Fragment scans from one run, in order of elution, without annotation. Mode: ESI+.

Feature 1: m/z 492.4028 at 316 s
102.1273	90
149.0196	11
166.0967	3
167.0996	7
312.3509	23
363.1650	10
363.1904	9
391.2845	3
409.2222	5
419.2472	15
474.3502	3
474.4285	4
475.2605	6
475.2902	16
475.3167	4
492.4080	100

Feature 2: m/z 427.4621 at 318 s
59.0636	20
59.0745	7
88.1120	100
105.0332	3
140.1409	5
149.0206	11
185.1116	8
280.3027	10
283.3262	5
284.2958	8
284.3177	13
285.2920	10
368.3689	32
368.3982	17
369.1730	9
369.3896	80
371.3730	18
383.1805	4
383.1957	6
409.4068	52
410.3909	49

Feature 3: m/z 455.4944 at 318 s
59.0610	3
88.1130	25
282.3136	4
285.2979	4
301.1345	6
302.1580	7
312.3651	8
368.3898	99
413.2693	13
414.2697	100
437.4754	5
455.4969	58

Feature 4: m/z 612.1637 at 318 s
207.0299	20
223.0637	22
281.0492	62
297.0817	41
299.2478	4
312.3541	7
312.3751	4
355.0703	65
371.0903	12
373.0755	10
487.0439	3
595.1415	21
612.1580	100

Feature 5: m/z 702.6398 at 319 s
184.0725	29
185.0757	5
312.3623	100

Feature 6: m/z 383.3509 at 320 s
301.1402	38
331.3407	8
339.3370	5
342.3608	8
349.3495	13
366.3738	100

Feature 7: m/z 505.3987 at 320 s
59.0618	19
487.4583	15
505.4032	100

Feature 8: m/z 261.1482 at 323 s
98.9734	100
99.9805	31
141.0028	7
159.0005	67
159.9980	16
160.0346	8
178.0923	8
208.0977	9
226.1803	28

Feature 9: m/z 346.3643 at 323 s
59.0623	2
88.1167	3
98.9836	18
99.0498	1
174.9879	8
176.9902	12
252.9995	12
254.1582	3
263.9777	2
263.9937	2
311.2120	6
311.2237	5
329.0036	29
329.0855	3
329.1022	4
329.2072	1
329.2673	11
346.3637	100

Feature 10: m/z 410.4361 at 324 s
132.1354	4
150.0254	4
322.3110	43
336.3234	5
340.3560	5
392.4253	100
393.2819	10
393.3846	29

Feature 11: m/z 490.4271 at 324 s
57.0693	2
59.0649	1
83.0902	3
100.1129	17
111.1154	3
119.0892	2
165.0925	48
249.0692	5
305.1217	7
361.1928	26
417.2572	40
417.2692	6
429.3750	26
463.4803	6
473.2811	4
473.3127	19
473.3313	34
473.3463	16
490.4221	100

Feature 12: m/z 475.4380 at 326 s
57.0709	15
71.0842	10
250.0646	32
251.0499	13
284.3399	41
307.1064	11
307.1180	21
312.3606	14
363.1640	100
363.1893	31
440.3685	89
440.3915	47
457.4208	17

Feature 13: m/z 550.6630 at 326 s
59.0630	14
88.1181	10
140.1456	7
239.1545	12
296.3309	7
296.3466	5
312.3615	100
313.3626	39
532.4878	18
532.5242	6
533.3974	6
533.4365	6
533.4871	18
550.6687	32

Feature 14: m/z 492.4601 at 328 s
71.0873	4
101.1096	4
102.1275	45
251.0521	4
283.2955	5
307.1217	4
340.3972	10
341.3433	11
363.1669	6
391.2877	4
419.2328	4
429.3859	4
447.3430	3
475.3093	12
475.4350	100
492.4653	50

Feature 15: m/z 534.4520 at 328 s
88.1125	44
251.0442	7
363.1714	14
397.0559	1
419.2242	3
419.2430	13
475.2919	14
475.3118	5
517.2292	3
517.3449	30
517.3744	4
534.4520	100

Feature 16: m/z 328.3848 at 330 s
59.0589	1
72.0907	1
88.1168	1
95.0840	1
98.9819	2
98.9901	1
137.1329	1
153.0636	1
185.1009	3
268.1053	2
284.3111	4
293.2157	2
311.1644	1
311.2191	3
311.2732	3
311.2974	4
328.3845	100

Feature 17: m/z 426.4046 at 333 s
55.0556	5
59.0632	83
111.0771	4
111.0890	4
113.0910	4
139.1093	6
148.0758	12
282.3075	5
282.3203	21
288.9163	7
296.3249	16
298.3047	3
298.3181	5
326.3429	4
340.3905	10
342.3268	7
366.3740	13
368.3322	14
368.3573	49
368.3922	8
370.3820	18
408.3844	8
408.4243	40
409.4070	100

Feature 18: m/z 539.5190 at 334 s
59.0626	25
88.1134	35
140.1467	5
252.1246	7
261.1068	11
261.1245	2
261.1587	5
312.3707	4
354.3719	4
452.4111	25
495.2908	2
495.3222	7
521.5380	15
521.5582	4
522.4154	3
539.5145	100

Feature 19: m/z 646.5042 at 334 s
282.3136	14
326.3389	9
368.3552	100
368.4263	31
646.4961	23

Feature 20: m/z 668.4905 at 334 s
301.1184	4
301.1420	100
312.3612	15
313.3609	16
314.2769	4
314.3649	37
320.3033	20
326.3793	33
354.3727	3
390.3310	93
525.4727	34
633.5249	8
668.4863	43

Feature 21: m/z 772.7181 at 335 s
308.3043	4
313.2736	5
326.3789	100
354.3752	7
382.4060	10
382.4403	21
384.3900	5
385.3766	3
575.5043	4
713.4671	3
754.6066	9
772.7186	79

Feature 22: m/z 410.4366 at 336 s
57.0721	5
59.0609	11
72.0815	4
85.1024	5
132.1081	5
132.1354	6
144.1688	4
149.0241	21
150.0248	10
151.0371	5
155.1470	11
183.1742	6
183.1801	9
211.2096	7
267.2666	6
282.3113	17
282.3252	8
298.3108	6
322.3112	100
336.3273	12
339.3356	7
350.3426	12
368.3525	45
378.3693	11
392.4271	46
393.2802	15
393.3018	23
393.3879	89

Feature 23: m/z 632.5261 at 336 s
102.1277	5
205.0819	3
279.1593	4
354.3740	100
545.4820	5

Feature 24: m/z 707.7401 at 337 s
184.0726	8
285.2402	8
286.2369	6
313.2752	4
314.2794	6
354.3743	100
368.3406	6
368.3581	16
368.3901	7
368.4235	13
382.4050	7
509.4897	5
510.4979	30
527.5060	5
528.5059	20
707.7338	42

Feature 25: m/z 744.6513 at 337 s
298.3459	10
308.2920	12
311.2568	4
326.3810	5
354.3734	100
391.2838	6
603.5350	5

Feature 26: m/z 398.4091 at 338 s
57.0741	2
59.0616	18
71.0596	1
131.0667	2
282.3279	2
310.3110	3
310.3384	1
310.3528	2
312.3133	1
338.3598	3
340.3458	1
340.3621	10
342.3347	2
356.3421	4
366.3608	4
380.4021	7
380.4348	1
381.1882	1
381.3705	6
381.3921	2
398.4052	100

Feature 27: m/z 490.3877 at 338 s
100.1134	3
102.1273	1
165.0903	2
193.0835	15
249.0612	2
254.2854	8
282.2946	1
282.3219	2
296.2972	4
298.3476	2
299.3380	1
299.3538	1
305.1419	2
320.2905	26
352.3502	1
361.1828	5
417.2590	3
430.3737	2
455.3304	2
472.4162	18
473.3215	7
473.3398	2
488.8632	1
490.3876	100

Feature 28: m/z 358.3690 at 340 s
58.0678	2
165.0721	3
167.0893	2
173.1279	2
228.0925	2
229.0459	2
256.9622	10
282.3198	10
284.3327	13
298.3417	3
299.3537	7
323.2784	5
340.3656	4
341.0930	53
341.2498	7
341.3616	24
358.3661	100

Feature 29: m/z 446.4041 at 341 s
58.0657	1
100.0754	2
129.0740	1
185.1114	2
186.1196	1
282.3125	10
296.2941	3
296.3285	1
308.3086	2
324.3209	11
405.3147	1
428.3867	23
429.3918	2
446.3988	100

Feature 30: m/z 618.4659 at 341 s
88.1124	18
298.3410	1
562.4022	11
618.4667	100

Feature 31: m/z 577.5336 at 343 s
298.3464	80
299.3504	100

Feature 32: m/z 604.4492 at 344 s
74.0953	3
298.3499	18
326.3432	100
326.3785	61
531.4467	4
558.4664	5
587.4989	5
587.5154	10

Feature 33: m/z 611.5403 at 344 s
83.0867	1
97.1004	1
269.2253	1
298.3466	10
299.3515	11
387.1033	3
443.1665	1
443.1901	5
499.2426	18
555.2993	8
555.3163	5
555.3553	1
611.5410	100

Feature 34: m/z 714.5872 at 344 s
121.0997	1
184.0695	1
203.1750	1
215.1256	4
229.1355	5
283.2588	14
287.2212	2
298.3464	8
299.3573	2
313.2773	5
313.2931	1
324.3584	5
326.3154	4
393.2485	1
443.3734	1
456.3785	3
556.4561	6
567.4784	3
572.4548	4
573.4745	21
599.5013	23
599.5228	13
600.4925	3
655.4245	2
655.4452	3
655.5004	1
697.4073	2
697.4555	6
697.4809	5
714.5820	100

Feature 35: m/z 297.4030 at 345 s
121.0278	4
149.0236	100
150.0273	95
205.0901	9
206.0890	34
280.1652	39

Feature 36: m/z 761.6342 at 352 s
184.0724	26
703.5748	100

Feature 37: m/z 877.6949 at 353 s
184.0728	31
298.3475	16
299.3478	8
578.5231	6
600.5444	54
603.5488	9
604.5285	10
605.5414	16
618.5662	4
691.6313	4
692.6411	14
692.6680	11
703.5741	91
704.5878	4
762.6214	22
762.6444	5
779.5937	5
779.6390	3
780.6351	9
789.5486	5
790.5685	7
818.5499	8
819.5766	100
860.5817	30
860.6328	4

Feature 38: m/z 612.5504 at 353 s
227.1968	1
255.2324	10
283.2631	11
298.3505	1
299.3515	1
305.2927	1
307.3136	1
311.2973	1
443.1826	1
444.1745	2
499.2360	3
500.2424	14
555.2977	1
556.3083	9
577.5325	1
595.4950	1
610.6414	1
612.5563	100

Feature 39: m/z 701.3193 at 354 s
184.0730	17
298.3419	3
299.3408	4
363.2646	5
575.5013	100
603.5560	4

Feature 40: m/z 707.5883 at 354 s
124.9994	4
184.0729	100
185.0759	29
705.2847	5

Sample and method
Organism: Mus musculus
Sample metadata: strain: C57BL/6; material: sciatic nerve; treatment: high-fat diet, diet reversed to control; time: 24 weeks of age
Project: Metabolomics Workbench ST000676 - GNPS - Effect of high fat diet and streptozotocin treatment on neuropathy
